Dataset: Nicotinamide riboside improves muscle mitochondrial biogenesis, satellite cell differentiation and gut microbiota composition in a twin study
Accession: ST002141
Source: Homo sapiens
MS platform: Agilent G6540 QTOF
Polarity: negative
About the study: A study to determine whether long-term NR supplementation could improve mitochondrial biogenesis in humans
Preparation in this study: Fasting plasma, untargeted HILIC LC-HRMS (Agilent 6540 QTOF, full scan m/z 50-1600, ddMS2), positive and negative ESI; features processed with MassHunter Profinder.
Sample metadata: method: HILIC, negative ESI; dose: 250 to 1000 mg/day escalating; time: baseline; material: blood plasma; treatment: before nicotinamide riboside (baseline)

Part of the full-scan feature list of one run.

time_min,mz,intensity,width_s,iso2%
0.45,865.010,1.2e3,33,-
0.45,723.002,1.2e3,12,-
0.45,861.010,1.2e3,9,-
0.45,801.008,1.2e3,12,-
0.45,877.008,1.1e3,11,-
0.45,256.991,1.1e3,10,-
0.45,939.011,1.1e3,40,-
0.45,739.008,1.1e3,6,-
0.45,945.013,1.1e3,5,-
0.45,802.995,1.1e3,7,-
0.45,899.004,1.1e3,12,-
0.45,847.007,1.1e3,23,-
0.45,282.994,1.0e3,10,-
0.45,911.012,1.0e3,18,-
0.45,943.011,1.0e3,44,-
0.45,208.984,9.7e2,6,-
0.45,941.009,9.7e2,30,-
0.45,956.996,9.3e2,10,-
0.46,677.006,1.4e3,4,-
0.46,410.994,1.4e3,62,-
0.46,709.005,1.3e3,29,-
0.46,775.005,1.3e3,46,-
0.46,837.004,1.3e3,15,-
0.46,689.002,1.3e3,67,-
0.46,771.010,1.3e3,20,-
0.46,747.004,1.3e3,15,-
0.46,885.006,1.1e3,21,-
0.46,893.015,1.1e3,5,-
0.46,869.005,1.1e3,16,-
0.46,799.010,1.1e3,4,-
0.46,935.009,1.1e3,21,-
0.46,867.008,1.0e3,40,-
0.46,891.009,1.0e3,21,-
0.46,949.012,1.0e3,21,-
0.46,809.006,1.0e3,9,-
0.46,833.010,9.9e2,4,-
0.46,909.017,9.5e2,6,-
0.46,1003.015,9.0e2,24,-
0.46,903.006,9.0e2,18,-
0.46,917.008,9.0e2,22,-
0.47,622.996,1.4e3,31,-
0.47,629.004,1.4e3,9,-
0.47,362.993,1.4e3,31,-
0.47,821.011,1.4e3,19,-
0.47,779.004,1.4e3,42,-
0.47,610.997,1.3e3,13,-
0.47,578.994,1.3e3,13,-
0.47,755.002,1.3e3,31,-
0.47,815.004,1.3e3,17,-
0.47,879.010,1.3e3,10,-
0.47,851.007,1.2e3,10,-
0.47,823.003,1.2e3,13,-
0.47,719.004,1.2e3,18,-
0.47,212.993,1.2e3,12,-
0.47,827.009,1.2e3,12,-
0.47,224.995,1.1e3,9,-
0.47,947.005,1.1e3,4,-
0.47,835.006,1.1e3,5,-
0.47,857.006,1.1e3,22,-
0.47,817.008,1.1e3,26,-
0.47,787.003,1.1e3,37,-
0.47,238.995,1.0e3,10,-
0.47,1037.009,1.0e3,9,-
0.47,927.003,1.0e3,10,-
0.47,883.001,9.4e2,13,-
0.47,933.014,9.3e2,18,-
0.47,963.010,9.1e2,10,-
0.47,911.000,8.8e2,7,-
0.48,478.994,1.4e3,36,-
0.48,749.001,1.2e3,28,-
0.48,734.999,1.2e3,15,-
0.48,1025.003,9.2e2,5,-
0.49,476.994,1.4e3,12,-
0.49,634.995,1.4e3,4,-
0.49,292.986,1.4e3,11,-
0.49,492.995,1.4e3,4,-
0.49,570.998,1.4e3,9,-
0.49,953.013,9.8e2,6,-
0.50,442.992,1.4e3,17,-
0.50,254.990,1.3e3,6,-
0.50,740.999,1.2e3,9,-
0.50,808.998,1.2e3,3,-
0.50,905.005,1.1e3,20,-
0.51,316.995,1.4e3,9,-
0.51,753.000,1.2e3,6,-
0.51,289.000,1.1e3,5,-
0.51,959.010,9.2e2,75,-
0.52,428.989,1.3e3,5,-
0.52,921.010,9.2e2,40,-
0.53,722.996,1.2e3,7,-
0.53,286.989,1.1e3,4,-
0.53,792.999,1.1e3,7,-
0.53,879.008,1.0e3,14,-
0.53,969.011,1.0e3,26,-
0.54,432.991,1.4e3,4,-
0.54,853.007,9.8e2,20,-
0.54,1029.005,8.8e2,6,-
0.55,414.994,1.3e3,17,-
0.55,771.001,1.3e3,10,-
0.55,626.998,1.1e3,6,-
0.55,773.011,1.1e3,2,-
0.55,825.007,1.1e3,23,-
0.55,951.004,9.9e2,17,-
0.56,333.000,1.4e3,5,-
0.56,360.994,1.4e3,7,-
0.56,753.011,1.3e3,4,-
0.56,364.991,9.2e2,5,-
0.57,57.976,1.4e3,2,-
0.57,444.998,1.1e3,5,-
0.57,424.997,9.6e2,4,-
0.58,348.993,1.4e3,7,-
0.58,442.999,1.2e3,23,-
0.58,978.993,1.1e3,9,-
0.59,392.991,1.4e3,29,-
0.60,240.992,1.4e3,6,-
0.60,378.999,1.3e3,9,-
0.61,471.001,1.0e3,4,-
0.62,931.006,1.1e3,12,-
0.62,845.007,1.1e3,6,-
0.63,236.980,1.1e3,7,-
0.64,849.007,1.1e3,16,-
0.64,248.994,8.9e2,10,-
0.65,683.004,1.3e3,16,-
0.65,672.998,1.3e3,7,-
0.65,728.999,1.1e3,5,-
0.65,803.009,1.0e3,18,-
0.65,887.012,8.8e2,10,-
0.66,405.001,1.4e3,8,-
0.66,629.002,1.4e3,55,-
0.66,707.006,1.3e3,17,-
0.66,330.995,1.3e3,19,-
0.66,669.003,1.3e3,18,-
0.66,561.000,1.2e3,17,-
0.66,716.993,1.1e3,6,-
0.66,899.009,1.0e3,10,-
0.66,773.004,1.0e3,15,-
0.66,282.997,9.9e2,10,-
0.67,510.999,1.4e3,9,-
0.67,284.995,1.3e3,13,-
0.67,760.998,1.2e3,19,-
0.67,204.992,1.2e3,4,-
0.67,829.007,1.1e3,12,-
0.67,723.003,1.1e3,28,-
0.67,638.994,1.1e3,8,-
0.67,168.990,9.3e2,4,-
0.68,609.001,1.3e3,12,-
0.68,583.003,1.3e3,10,-
0.68,817.009,1.3e3,7,-
0.68,224.996,1.3e3,9,-
0.68,524.997,1.2e3,21,-
0.69,316.993,1.4e3,10,-
0.69,486.993,1.4e3,8,-
0.69,620.998,1.4e3,53,-
0.69,288.996,1.3e3,7,-
0.69,266.993,1.3e3,10,-
0.69,312.994,1.3e3,15,-
0.69,364.993,1.2e3,9,-
0.69,242.988,1.2e3,12,-
0.69,813.003,1.1e3,36,-
0.69,869.011,9.6e2,22,-
0.70,474.999,1.3e3,7,-
0.70,383.000,1.3e3,10,-
0.70,671.001,1.2e3,10,-
0.70,792.531,1.1e3,10,-
0.70,240.991,9.5e2,7,-
0.71,296.996,1.4e3,4,-
0.71,721.000,1.2e3,10,-
0.71,717.001,1.1e3,11,-
0.71,907.009,1.0e3,20,-
0.71,805.002,9.9e2,18,-
0.71,260.993,9.8e2,9,-
0.72,424.993,1.4e3,8,-
0.72,250.994,1.3e3,8,-
0.72,895.004,8.9e2,20,-
0.73,456.997,1.4e3,10,-
0.73,757.004,1.4e3,48,-
0.73,508.991,1.3e3,10,-
0.73,765.011,9.7e2,6,-
0.74,552.999,1.3e3,12,-
0.74,708.998,1.0e3,10,-
0.75,739.001,1.2e3,43,-
0.75,598.994,1.1e3,4,-
0.75,631.008,1.0e3,4,-
0.75,557.002,9.7e2,7,-
0.75,204.067,9.7e2,2,-
0.75,939.002,8.8e2,6,-
0.76,771.001,1.0e3,28,-
0.76,787.003,9.1e2,7,-
0.77,378.990,1.2e3,6,-
0.77,360.994,1.1e3,10,-
0.77,652.994,9.6e2,4,-
0.78,352.996,1.0e3,4,-
0.78,320.994,9.3e2,5,-
0.79,424.989,1.1e3,2,-
0.79,815.012,9.4e2,9,-
0.79,872.560,9.3e2,9,-
0.81,588.997,1.2e3,18,-
0.82,218.990,1.3e3,4,-
0.82,415.000,1.1e3,4,-
0.82,288.996,9.4e2,7,-
